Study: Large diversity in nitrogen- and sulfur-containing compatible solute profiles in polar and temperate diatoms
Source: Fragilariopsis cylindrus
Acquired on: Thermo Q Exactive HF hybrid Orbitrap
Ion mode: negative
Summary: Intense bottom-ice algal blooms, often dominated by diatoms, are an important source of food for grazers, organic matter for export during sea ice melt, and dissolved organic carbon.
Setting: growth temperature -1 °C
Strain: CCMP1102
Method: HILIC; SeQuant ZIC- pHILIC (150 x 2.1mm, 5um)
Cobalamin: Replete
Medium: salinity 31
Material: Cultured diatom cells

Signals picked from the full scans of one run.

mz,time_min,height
152.046,18.44,1.5e5
110.024,18.44,1.5e5
72.008,18.44,1.4e5
84.019,18.44,1.3e5
60.869,18.46,5.2e5
61.115,18.46,5.1e5
67.029,18.46,2.1e5
216.089,18.46,1.9e5
134.071,18.46,1.5e5
139.050,18.46,1.2e5
185.083,18.46,9.8e4
228.089,18.46,9.7e4
166.054,18.49,1.5e5
337.906,18.49,1.5e5
172.976,18.51,1.7e5
61.006,18.52,3.3e5
60.979,18.52,3.0e5
146.071,18.52,2.2e5
172.062,18.52,1.8e5
205.073,18.52,1.6e5
191.057,18.52,1.6e5
174.067,18.52,1.2e5
123.019,18.54,1.4e5
111.055,18.55,3.5e5
133.040,18.55,2.2e5
173.082,18.55,1.8e5
166.061,18.55,1.5e5
158.046,18.55,1.3e5
120.019,18.55,1.2e5
112.039,18.57,1.4e5
117.018,18.58,1.3e5
115.039,18.58,1.2e5
61.027,18.63,2.9e5
89.023,18.64,1.3e5
178.061,18.64,1.1e5
245.162,18.66,2.4e5
213.074,18.66,2.1e5
165.019,18.66,1.5e5
123.019,18.68,8.8e4
94.992,18.69,1.1e5
61.017,18.71,4.7e5
60.973,18.71,2.2e5
115.075,18.71,1.5e5
60.974,18.72,1.8e5
61.009,18.72,1.7e5
87.019,18.72,1.5e5
195.086,18.74,2.0e5
253.077,18.74,1.5e5
337.907,18.74,1.3e5
61.010,18.77,1.8e5
107.037,18.77,1.3e5
259.178,18.78,5.9e5
61.004,18.78,4.2e5
213.083,18.78,1.3e5
228.070,18.78,1.0e5
61.027,18.80,3.3e5
156.077,18.80,1.0e5
60.957,18.81,2.6e5
227.425,18.81,2.3e5
143.107,18.83,1.2e5
95.979,18.83,1.1e5
98.024,18.84,5.3e5
140.046,18.84,2.0e5
72.992,18.84,1.3e5
139.050,18.84,1.2e5
61.115,18.86,4.6e5
178.060,18.86,1.3e5
136.939,18.86,1.3e5
225.089,18.86,9.8e4
283.637,18.86,9.1e4
114.055,18.87,2.5e5
152.046,18.89,2.3e5
67.029,18.89,1.9e5
96.056,18.89,1.9e5
100.039,18.89,1.5e5
141.000,18.90,1.7e5
60.957,18.92,3.2e5
177.078,18.92,2.6e5
115.039,18.92,1.6e5
84.019,18.92,1.4e5
69.008,18.94,2.7e5
134.071,18.94,1.4e5
76.987,18.94,1.3e5
61.017,18.97,6.2e5
157.051,18.98,6.7e5
175.062,18.98,5.3e5
150.066,18.98,5.2e5
159.067,18.98,5.1e5
133.051,18.98,4.9e5
90.009,18.98,4.7e5
186.078,18.98,4.0e5
173.046,18.98,3.9e5
116.024,18.98,3.4e5
160.051,18.98,3.2e5
172.062,18.98,2.6e5
173.083,18.98,2.4e5
201.078,18.98,2.3e5
216.089,18.98,2.1e5
191.093,18.98,1.8e5
166.061,18.98,1.8e5
